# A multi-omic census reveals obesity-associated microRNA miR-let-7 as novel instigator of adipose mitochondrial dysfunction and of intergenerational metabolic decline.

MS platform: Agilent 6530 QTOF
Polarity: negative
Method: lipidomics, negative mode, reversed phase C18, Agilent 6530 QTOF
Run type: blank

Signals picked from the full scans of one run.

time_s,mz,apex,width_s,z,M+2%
11,158.940,2.0e3,6,-,-
12,291.011,1.9e3,12,-,-
14,217.124,2.1e3,6,-,-
17,255.012,2.3e3,4,-,-
18,520.910,1.5e4,8,-,-
18,792.858,1.3e4,7,-,-
18,233.031,1.1e4,3,-,-
18,656.885,1.1e4,8,-,-
18,384.936,1.0e4,29,-,-
18,1200.780,3.7e3,5,-,-
19,928.833,4.7e3,11,-,-
19,1064.809,4.2e3,8,-,-
27,1033.988,1.2e6,28,1,-
35,1035.992,4.4e4,28,-,-
36,958.971,3.0e3,27,1,-
39,957.968,1.3e4,28,-,-
39,1036.993,5.6e3,28,-,-
40,955.970,3.8e4,28,-,-
42,956.973,8.3e3,28,-,-
42,226.980,1.3e4,26,-,-
45,1647.982,1.1e4,28,1,-
45,1040.039,1.9e3,4,-,-
45,232.977,7.6e3,4,-,-
45,374.995,2.9e3,21,-,-
45,314.981,2.5e3,3,-,-
45,146.970,1.8e3,2,-,-
46,421.159,2.1e3,5,-,-
46,446.205,2.0e3,5,-,-
46,157.125,5.0e3,4,-,-
46,216.937,4.3e3,6,-,-
46,292.032,2.6e3,5,-,-
46,121.034,2.1e3,5,-,-
46,134.867,1.9e3,5,-,-
46,453.287,1.8e3,3,-,-
47,851.536,1.1e4,4,1,17
47,293.180,8.4e3,5,1,-
47,321.211,7.6e3,4,1,-
47,365.235,6.5e3,3,1,-
47,587.380,5.9e3,3,1,12
47,631.406,5.1e3,3,1,-
47,827.492,4.6e3,4,1,51
47,895.562,4.5e3,3,1,-
47,239.167,4.1e3,3,-,-
47,225.152,4.1e3,4,-,-
47,409.261,2.9e3,3,-,-
47,156.994,5.4e3,5,-,-
47,543.355,3.2e3,5,1,-
48,807.510,1.9e4,5,1,14
48,783.466,7.5e3,5,1,47
48,325.186,8.1e3,4,1,-
48,584.326,6.8e3,12,1,15
48,561.154,5.1e3,4,1,-
48,225.006,3.9e3,5,-,-
48,233.029,3.4e3,5,-,-
48,224.026,1.9e3,6,-,-
49,625.165,5.1e3,5,1,-
49,572.324,4.8e3,6,1,-
49,686.320,1.9e3,4,-,-
49,763.484,2.5e4,5,1,14
49,739.440,9.6e3,6,1,39
50,962.024,3.7e3,5,-,-
52,980.018,1.2e7,5,1,4
52,980.253,1.2e6,5,1,-
52,1033.988,4.3e5,7,1,3
52,983.012,1.2e5,5,1,-
52,966.000,6.5e4,5,1,4
52,719.458,2.5e4,6,1,10
52,1062.017,1.9e4,6,1,9
52,981.626,1.7e4,4,-,-
52,982.409,1.6e4,4,-,-
52,1079.976,1.6e4,5,1,15
52,1010.026,1.2e4,5,1,-
52,1040.037,9.8e3,5,-,-
52,695.414,9.8e3,7,1,45
52,996.010,4.3e3,5,-,-
52,963.005,4.1e3,5,-,-
52,689.408,2.0e3,6,-,-
52,955.971,1.5e5,5,1,34
52,805.986,8.2e4,5,1,3
52,978.979,6.4e3,5,-,-
52,994.029,5.7e3,5,1,-
52,337.209,3.4e3,7,-,-
52,1024.040,3.2e3,5,-,-
52,1186.147,2.5e3,5,-,-
52,353.205,1.8e3,8,-,-
53,981.745,3.1e3,4,-,-
53,1051.949,2.8e3,5,1,-
53,1041.037,2.6e3,6,-,-
54,675.431,2.2e4,6,1,12
54,253.144,2.7e3,6,-,-
54,171.140,7.6e3,7,-,-
54,381.231,3.8e3,7,-,-
55,651.387,1.1e4,7,1,41
55,381.234,3.4e3,5,-,-
55,689.177,2.9e3,8,-,-
55,425.260,2.7e3,6,-,-
56,631.403,1.6e4,6,1,10
56,221.024,2.0e3,4,-,-
57,607.361,8.7e3,6,1,39
57,653.300,2.1e3,7,1,-
58,753.189,2.3e3,6,1,-
58,339.202,1.0e4,6,1,16
58,218.935,3.9e3,29,-,-
58,505.262,3.4e3,12,-,-
58,335.037,3.1e3,15,-,-
58,373.012,2.4e3,17,-,-
58,421.185,2.3e3,3,-,-
58,423.141,1.9e3,2,-,-
59,319.207,2.6e3,4,-,-
59,301.005,2.3e3,24,-,-
59,225.004,7.0e3,18,-,-
59,563.333,3.8e3,8,1,-
59,291.011,3.8e3,22,-,-
59,179.058,2.4e3,6,-,-
59,709.426,2.1e3,8,1,53
60,171.030,2.9e4,17,-,-
60,143.994,1.4e4,18,-,-
60,297.246,2.0e3,17,-,-
60,336.186,1.8e3,3,-,-
60,174.004,5.3e3,17,-,-
60,233.029,2.5e3,7,-,-
60,340.127,2.5e3,24,-,-
60,475.224,2.3e3,8,-,-
60,587.265,2.2e3,8,-,-
60,204.973,2.1e3,21,-,-
60,733.463,2.0e3,7,1,-
60,1080.003,1.8e3,4,-,-
61,587.370,1.2e4,8,1,-
61,235.171,2.5e3,8,-,-
61,306.029,2.5e3,33,-,-
61,475.219,2.4e3,11,-,-
61,359.000,2.4e3,32,-,-
61,118.973,1.8e3,19,-,-
61,248.963,3.1e4,20,-,-
61,568.331,2.6e3,10,1,-
61,565.329,2.4e3,9,-,-
61,146.976,2.2e3,6,-,-
62,375.181,2.8e3,15,-,-
62,586.360,2.8e3,8,-,-
62,381.237,1.8e3,6,-,-
62,61.991,6.2e3,21,-,-
62,101.005,4.9e3,27,-,-
62,253.034,4.1e3,18,-,-
62,151.001,4.1e3,22,-,-
62,197.052,2.1e3,46,-,-
62,172.033,2.0e3,15,-,-
63,194.991,3.9e4,25,-,-
63,197.966,5.8e3,21,-,-
63,116.974,4.8e3,20,-,-
63,400.148,4.4e3,18,-,-
63,665.401,2.3e3,9,-,-
63,337.215,2.1e3,7,-,-
63,201.039,1.0e4,27,-,-
63,401.135,3.6e3,19,-,-
64,127.003,1.1e4,29,-,-
64,341.113,5.1e3,19,1,-
64,800.420,2.5e3,6,1,-
64,718.418,2.3e3,5,-,-
64,180.974,2.0e3,25,-,-
64,89.027,5.2e3,19,-,-
64,305.217,4.3e3,24,1,-
64,113.991,3.1e3,100,-,-
64,209.006,2.1e3,25,-,-
64,195.995,2.1e3,23,-,-
65,542.338,4.1e3,7,-,-
65,519.294,2.7e3,10,-,-
65,397.229,2.7e3,19,-,-
65,224.027,2.6e3,13,-,-
65,292.025,1.9e3,4,-,-
65,543.338,1.8e4,7,1,-
65,277.186,4.5e3,23,-,-
65,250.147,3.3e3,6,-,-
65,293.050,1.9e3,8,-,-
66,321.212,4.9e3,6,1,-
66,181.073,4.5e3,20,-,-
66,421.164,4.1e3,7,-,-
66,134.867,2.1e3,49,-,-
66,291.201,4.7e3,21,1,-
66,255.014,4.4e3,23,-,-
66,621.376,2.0e3,8,-,-
66,221.019,1.8e3,10,-,-
67,265.150,1.1e4,22,-,-
67,319.199,8.4e3,4,-,-
67,401.198,5.2e3,6,1,-
67,674.391,2.9e3,7,-,-
67,376.103,2.3e3,27,-,-
67,309.177,6.4e3,23,1,37
67,756.395,3.4e3,6,1,-
67,283.038,2.6e3,18,-,-
67,675.419,2.0e3,7,-,-
68,445.202,1.6e4,27,1,-
68,1287.015,5.0e3,5,1,-
68,179.059,3.5e3,14,-,-
68,422.146,2.3e3,12,-,-
68,556.330,2.0e3,16,-,-
68,320.197,1.8e3,7,-,-
68,224.030,2.2e3,3,-,-
68,485.290,1.9e3,10,-,-
69,499.310,2.8e4,7,1,7
69,475.260,4.3e3,5,1,45
69,353.204,4.0e3,24,-,-
69,221.024,1.9e3,4,-,-
70,498.313,6.5e3,7,-,-
70,276.994,5.5e3,35,-,-
70,215.036,2.1e3,11,-,-
70,601.378,1.9e3,7,-,-
70,300.010,1.9e3,22,-,-
70,712.369,4.4e3,6,1,-
71,266.153,1.9e3,25,-,-
71,630.366,4.3e3,6,-,-
71,423.150,2.4e3,13,-,-
72,499.173,5.1e3,145,-,-
72,421.159,4.8e3,19,-,-
72,234.978,2.8e3,38,-,-
72,631.382,2.3e3,6,-,-
72,441.264,2.0e3,9,-,-
72,283.035,2.0e3,9,-,-
72,158.941,2.8e3,93,-,-
72,441.257,2.2e3,16,1,-
72,227.203,1.8e3,50,-,-
73,455.284,3.8e4,6,1,6
73,454.287,9.0e3,6,-,-
73,431.239,5.0e3,8,1,53
73,132.870,2.1e3,50,-,-
73,155.003,2.7e3,12,-,-
73,337.219,1.8e3,6,-,-
74,1594.014,3.5e3,6,1,-
74,587.354,2.5e3,7,1,-
74,557.347,2.4e3,11,1,-
74,292.032,2.0e3,24,-,-
74,668.343,5.0e3,6,1,-
74,586.340,4.9e3,6,-,-
74,291.013,1.8e3,3,-,-
75,374.995,2.7e3,97,-,-
75,456.997,2.0e3,63,-,-
76,387.214,3.3e3,5,1,39
77,411.258,2.3e4,6,1,-
77,410.261,5.6e3,6,-,-
77,397.230,1.9e3,44,-,-
77,513.323,2.6e3,10,-,-
77,543.325,2.6e3,7,-,-
78,233.030,3.0e3,88,-,-
78,624.316,4.6e3,7,1,-
78,627.294,1.9e3,7,-,-
79,542.316,5.3e3,6,-,-
79,199.172,5.5e3,5,-,-
80,121.034,2.1e3,46,-,-
80,224.027,2.6e3,17,-,-
82,489.279,1.7e4,6,1,-
82,469.298,3.1e3,11,-,-
82,499.302,2.7e3,10,-,-
82,580.291,3.9e3,7,-,-
82,367.232,2.9e3,7,-,-
83,673.396,1.9e3,10,1,-
83,634.263,1.9e3,6,1,-
83,583.267,1.8e3,5,-,-
84,498.290,4.4e3,7,-,-
84,234.980,1.8e3,6,-,-
88,224.026,2.2e3,11,-,-
88,455.280,2.3e3,7,-,-
89,454.264,2.8e3,7,-,-
89,536.265,2.1e3,6,1,-
89,425.271,2.1e3,12,-,-
90,629.370,2.4e3,12,1,-
91,473.284,1.5e4,6,1,9
91,217.126,2.1e3,19,-,-
95,225.187,2.5e3,6,-,-
96,415.308,2.1e3,48,-,-
97,585.345,2.7e3,15,1,-
99,489.279,1.6e4,6,1,7
99,225.006,2.4e3,15,-,-
102,155.003,1.8e3,3,-,-
104,341.271,6.0e3,6,1,-
105,341.272,5.0e3,8,1,-
105,541.319,2.0e3,19,-,-
109,217.126,2.3e3,6,-,-
119,397.231,1.8e3,9,1,-
120,239.204,2.0e3,8,-,-
123,217.126,2.1e3,4,-,-
125,454.120,1.8e3,43,-,-
125,309.193,3.2e3,4,-,-
126,227.204,1.3e4,6,1,-
128,216.935,2.7e3,5,-,-
130,218.935,2.1e3,33,-,-
133,225.005,2.8e3,58,-,-
136,389.293,3.2e3,189,1,-
142,225.008,2.4e3,8,-,-
145,341.114,1.9e3,24,-,-
148,171.105,1.8e3,4,-,-
150,655.421,2.5e3,7,1,-
152,335.222,4.0e3,6,-,-
152,253.220,2.9e4,5,1,-
154,217.126,2.0e3,4,-,-
158,241.219,1.2e4,6,1,-
158,323.223,2.1e3,8,-,-
160,233.031,2.8e3,37,-,-
161,225.008,2.2e3,6,-,-
161,695.313,8.6e3,5,1,12
161,305.218,2.0e3,52,-,-
161,291.201,1.9e3,74,-,-
162,671.269,2.4e3,5,1,43
162,217.126,2.0e3,10,-,-
162,309.178,3.4e3,91,-,-
162,353.204,3.0e3,97,-,-
165,397.229,2.1e3,51,1,-
165,337.227,1.9e3,23,-,-
166,174.005,2.2e3,256,-,-
172,225.007,2.1e3,10,-,-
173,489.280,4.6e3,36,-,-
175,59.080,3.6e3,4,-,-
176,267.235,3.9e3,10,1,-
177,279.235,6.3e3,11,1,-
178,239.100,1.8e3,5,-,-
181,291.011,1.8e3,28,-,-
181,255.236,1.7e5,5,1,2
181,337.238,2.5e4,5,1,-
181,419.241,8.5e3,5,1,11
181,391.208,2.0e3,6,-,-
182,501.244,3.8e3,5,1,11
182,583.247,1.9e3,5,1,-
183,225.010,2.0e3,9,-,-
187,537.380,7.3e3,6,1,-
187,417.323,2.9e3,6,1,-
187,225.005,2.4e3,18,-,-
187,759.500,1.8e3,4,-,-
188,641.410,1.8e3,7,1,-
189,397.231,1.8e3,28,-,-
190,293.179,2.9e3,2,-,-
193,353.203,2.3e3,2,-,-
193,227.204,3.0e3,51,1,-
194,281.251,3.3e4,8,1,-
194,363.253,5.0e3,6,1,-
195,715.474,2.0e3,5,1,-
196,59.080,3.4e3,6,-,-
199,544.386,2.7e3,5,1,-
201,495.370,1.9e3,5,1,-
201,359.000,1.8e3,81,-,-
202,59.080,3.2e3,2,-,-
202,269.251,9.1e3,16,1,-
203,353.205,2.3e3,95,1,-
203,671.450,2.2e3,6,1,27
205,591.427,2.3e3,5,1,25
211,307.266,1.8e3,8,-,-
212,233.031,2.5e3,35,-,-
212,158.939,1.8e3,8,-,-
213,627.428,2.4e3,6,1,-
214,224.028,2.5e3,141,-,-
215,101.005,2.7e3,79,-,-
216,225.009,2.0e3,3,-,-
216,376.104,2.1e3,144,-,-
217,233.031,2.3e3,43,-,-
218,374.996,1.9e3,42,-,-
219,423.313,2.1e3,5,1,-
219,233.034,1.8e3,5,-,-
222,447.272,5.3e3,5,1,-
222,529.279,2.6e3,5,-,-
222,677.436,2.4e3,5,1,-
223,283.267,1.2e5,4,1,3
223,365.269,1.6e4,5,1,5
224,239.097,2.8e3,60,-,-
224,369.303,3.2e4,4,1,5
224,451.307,6.2e3,5,1,-
225,451.305,6.0e3,6,1,-
227,309.177,2.9e3,29,-,-
228,397.300,5.8e3,3,1,-
228,227.130,1.9e3,5,-,-
229,225.007,2.3e3,13,-,-
229,217.122,1.8e3,3,-,-
232,309.281,2.1e3,15,-,-
232,415.308,1.8e3,43,-,-
234,657.362,1.9e3,5,1,-
234,521.386,2.5e4,4,1,7
234,603.389,8.1e3,6,1,11
234,606.365,2.0e3,4,1,-
235,225.006,2.0e3,4,-,-
236,291.011,2.3e3,64,-,-
237,130.947,2.4e3,132,-,-
237,291.009,2.2e3,4,-,-
239,641.410,9.8e3,5,1,19
239,158.940,1.8e3,2,-,-
242,655.424,2.2e3,5,1,-
243,297.281,2.3e3,4,-,-
244,389.296,2.1e3,5,-,-
244,422.142,1.9e3,15,-,-
245,297.278,2.2e3,6,-,-
246,306.029,2.2e3,121,-,-
247,423.330,2.3e3,5,1,-
249,225.006,2.3e3,14,-,-
250,397.334,1.8e3,35,-,-
252,143.025,3.7e3,265,-,-
252,239.100,2.2e3,5,-,-
254,358.999,2.2e3,45,-,-
257,422.139,1.9e3,23,-,-
258,269.250,1.8e3,3,-,-
258,224.028,2.6e3,44,-,-
259,59.079,3.3e3,199,-,-
259,225.009,2.3e3,5,-,-
261,465.311,4.3e3,13,1,19
264,233.032,2.2e3,23,-,-
265,225.006,2.3e3,10,-,-
